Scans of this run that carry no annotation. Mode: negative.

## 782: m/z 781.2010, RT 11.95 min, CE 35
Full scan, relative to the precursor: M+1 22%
- MAJOR (over 50%): 439.8990

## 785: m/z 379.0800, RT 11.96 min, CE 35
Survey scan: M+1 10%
- MAJOR (over 50%): 341.1529
- MODERATE (10 to 50%): 342.1096
- MINOR (up to 10%): 160.9835 / 217.0786 / 343.1351

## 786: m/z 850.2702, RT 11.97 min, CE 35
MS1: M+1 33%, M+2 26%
- MAJOR (over 50%): 485.3574 / 526.2656 / 831.9634
- MODERATE (10 to 50%): 616.5378 / 665.3813

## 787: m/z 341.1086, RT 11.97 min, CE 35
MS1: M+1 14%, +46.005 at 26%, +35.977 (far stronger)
- MAJOR (over 50%): 178.9285
- MODERATE (10 to 50%): 113.0113 / 118.9213 / 130.9256 / 143.0422 / 160.9551
- MINOR (up to 10%): 100.9013 / 125.0012

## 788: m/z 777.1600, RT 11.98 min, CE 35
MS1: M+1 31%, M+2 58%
- MAJOR (over 50%): 502.9693 / 621.0181 / 701.1214 / 740.3220
- MODERATE (10 to 50%): 270.1895 / 414.1483 / 578.0515 / 703.0822 / 739.1146 / 742.3016
- MINOR (up to 10%): 741.0544

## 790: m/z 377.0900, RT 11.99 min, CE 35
- MAJOR (over 50%): 341.1364
- MINOR (up to 10%): 215.0465

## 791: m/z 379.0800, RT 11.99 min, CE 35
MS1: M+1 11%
- MAJOR (over 50%): 341.1735
- MODERATE (10 to 50%): 342.1214
- MINOR (up to 10%): 217.1014 / 343.1517

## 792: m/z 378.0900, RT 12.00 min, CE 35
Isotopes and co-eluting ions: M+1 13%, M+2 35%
- MAJOR (over 50%): 341.1401
- MODERATE (10 to 50%): 215.1267 / 342.1410

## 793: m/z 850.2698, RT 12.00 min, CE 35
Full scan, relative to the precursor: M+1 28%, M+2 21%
- MAJOR (over 50%): 508.3578 / 651.2009 / 665.3257 / 687.9789 / 701.4651 / 703.0428 / 719.3913 / 757.1407 / 812.0546

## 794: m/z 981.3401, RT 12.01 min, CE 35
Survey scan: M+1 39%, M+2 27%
- MAJOR (over 50%): 921.2939 / 966.2339
- MODERATE (10 to 50%): 575.2903 / 638.8463 / 942.2782 / 945.3514 / 960.9702 / 961.6134

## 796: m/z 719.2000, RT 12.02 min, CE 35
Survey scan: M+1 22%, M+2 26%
- MAJOR (over 50%): 377.1080

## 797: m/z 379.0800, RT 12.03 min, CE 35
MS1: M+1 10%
- MAJOR (over 50%): 341.1921
- MODERATE (10 to 50%): 342.1533
- MINOR (up to 10%): 217.0039 / 343.1616

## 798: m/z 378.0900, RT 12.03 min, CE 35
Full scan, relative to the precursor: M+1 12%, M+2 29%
- MAJOR (over 50%): 341.1747 / 342.1318
- MODERATE (10 to 50%): 214.9983

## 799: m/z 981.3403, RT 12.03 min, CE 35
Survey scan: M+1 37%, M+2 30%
- MAJOR (over 50%): 648.1866 / 961.9839
- MODERATE (10 to 50%): 503.2775

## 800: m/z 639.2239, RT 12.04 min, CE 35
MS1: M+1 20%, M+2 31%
- MAJOR (over 50%): 377.2512 / 477.1778
- MODERATE (10 to 50%): 297.7783 / 508.1210

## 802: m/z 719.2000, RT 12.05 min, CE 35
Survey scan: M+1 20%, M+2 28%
- MAJOR (over 50%): 377.3766

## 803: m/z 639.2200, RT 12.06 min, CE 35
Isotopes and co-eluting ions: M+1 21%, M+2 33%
- MAJOR (over 50%): 297.3080 / 507.6800
- MODERATE (10 to 50%): 377.1505

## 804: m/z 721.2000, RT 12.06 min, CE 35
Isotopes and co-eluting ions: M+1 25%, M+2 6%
- MAJOR (over 50%): 365.2455

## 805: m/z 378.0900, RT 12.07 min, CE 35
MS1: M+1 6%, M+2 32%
- MAJOR (over 50%): 341.1368
- MODERATE (10 to 50%): 215.0043 / 342.1283

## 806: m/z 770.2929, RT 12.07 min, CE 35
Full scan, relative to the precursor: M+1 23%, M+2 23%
- MAJOR (over 50%): 377.1564 / 639.1304
- MODERATE (10 to 50%): 505.2924 / 586.9862 / 608.1766

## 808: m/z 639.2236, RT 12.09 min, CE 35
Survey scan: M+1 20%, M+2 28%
- MAJOR (over 50%): 377.2588 / 507.4316 / 508.2600

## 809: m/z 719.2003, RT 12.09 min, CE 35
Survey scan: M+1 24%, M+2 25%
- MAJOR (over 50%): 337.8264

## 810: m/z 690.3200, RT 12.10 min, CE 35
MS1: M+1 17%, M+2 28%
- MAJOR (over 50%): 427.8245 / 558.8247
- MODERATE (10 to 50%): 297.0468

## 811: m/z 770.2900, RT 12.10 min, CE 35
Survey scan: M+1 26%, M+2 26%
- MAJOR (over 50%): 508.1652 / 518.5246

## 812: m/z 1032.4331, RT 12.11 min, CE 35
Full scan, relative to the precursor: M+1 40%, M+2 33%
- MAJOR (over 50%): 1011.9680
- MODERATE (10 to 50%): 1013.0454
- MINOR (up to 10%): 820.3282 / 992.1042

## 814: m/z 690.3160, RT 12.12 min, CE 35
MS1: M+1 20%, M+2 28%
- MAJOR (over 50%): 558.8649
- MODERATE (10 to 50%): 427.4692
- MINOR (up to 10%): 297.1353 / 559.5345

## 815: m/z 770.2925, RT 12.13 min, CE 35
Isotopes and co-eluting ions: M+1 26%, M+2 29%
- MAJOR (over 50%): 315.2248 / 426.1868 / 638.4819

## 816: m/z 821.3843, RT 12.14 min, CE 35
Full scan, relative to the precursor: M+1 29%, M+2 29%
- MAJOR (over 50%): 664.9851

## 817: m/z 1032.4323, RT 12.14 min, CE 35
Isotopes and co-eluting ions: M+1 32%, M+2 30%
- MAJOR (over 50%): 1012.0098
- MODERATE (10 to 50%): 1013.0713

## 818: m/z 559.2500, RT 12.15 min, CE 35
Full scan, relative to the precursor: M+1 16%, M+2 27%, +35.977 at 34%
- MAJOR (over 50%): 297.0645
- MODERATE (10 to 50%): 346.2516 / 427.5233 / 511.2782
- MINOR (up to 10%): 347.3864

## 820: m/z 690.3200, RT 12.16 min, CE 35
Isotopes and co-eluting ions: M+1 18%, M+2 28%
- MAJOR (over 50%): 558.8454
- MODERATE (10 to 50%): 297.1511 / 427.6248

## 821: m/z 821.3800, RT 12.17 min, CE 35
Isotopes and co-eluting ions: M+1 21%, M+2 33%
- MAJOR (over 50%): 637.4763 / 722.6392
- MODERATE (10 to 50%): 503.2119

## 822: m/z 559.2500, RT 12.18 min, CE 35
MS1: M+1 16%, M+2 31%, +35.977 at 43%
- MAJOR (over 50%): 296.9511 / 321.1916 / 347.1176
- MODERATE (10 to 50%): 165.9604 / 216.9953 / 427.1184 / 427.7474 / 499.1187 / 514.1833

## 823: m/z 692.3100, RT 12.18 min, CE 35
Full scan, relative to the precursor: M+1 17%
- MAJOR (over 50%): 561.1500
- MODERATE (10 to 50%): 428.8130
- MINOR (up to 10%): 500.1870

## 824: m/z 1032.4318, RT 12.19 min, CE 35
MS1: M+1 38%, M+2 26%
- MAJOR (over 50%): 1011.9761 / 1013.1772
- MODERATE (10 to 50%): 703.6567
- MINOR (up to 10%): 821.1309 / 993.0737

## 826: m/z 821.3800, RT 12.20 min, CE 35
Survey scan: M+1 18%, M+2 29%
- MAJOR (over 50%): 461.2022

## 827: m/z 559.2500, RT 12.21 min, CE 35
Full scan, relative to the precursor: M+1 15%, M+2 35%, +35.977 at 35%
- MAJOR (over 50%): 216.8889 / 297.1173 / 346.9374
- MODERATE (10 to 50%): 346.1403 / 409.1496 / 427.6539 / 501.1847 / 521.2435
- MINOR (up to 10%): 499.5461

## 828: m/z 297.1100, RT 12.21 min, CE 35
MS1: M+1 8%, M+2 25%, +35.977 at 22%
- MAJOR (over 50%): 165.9967
- MINOR (up to 10%): 130.0608 / 253.0997

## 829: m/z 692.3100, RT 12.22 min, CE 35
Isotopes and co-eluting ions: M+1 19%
- MAJOR (over 50%): 429.8314 / 560.9865
- MODERATE (10 to 50%): 299.1390 / 428.9892 / 560.0278 / 654.4033
- MINOR (up to 10%): 296.7612 / 522.6275 / 558.9854 / 563.5275

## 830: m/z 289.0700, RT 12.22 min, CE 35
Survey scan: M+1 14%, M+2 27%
- MAJOR (over 50%): 253.1039
- MINOR (up to 10%): 271.2346

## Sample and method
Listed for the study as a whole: food metagenome, blank sample
MS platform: LTQ-FT (Thermo Fisher Scientific)
This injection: organism: food metagenome; food: Pork sausage Vienna
Dataset: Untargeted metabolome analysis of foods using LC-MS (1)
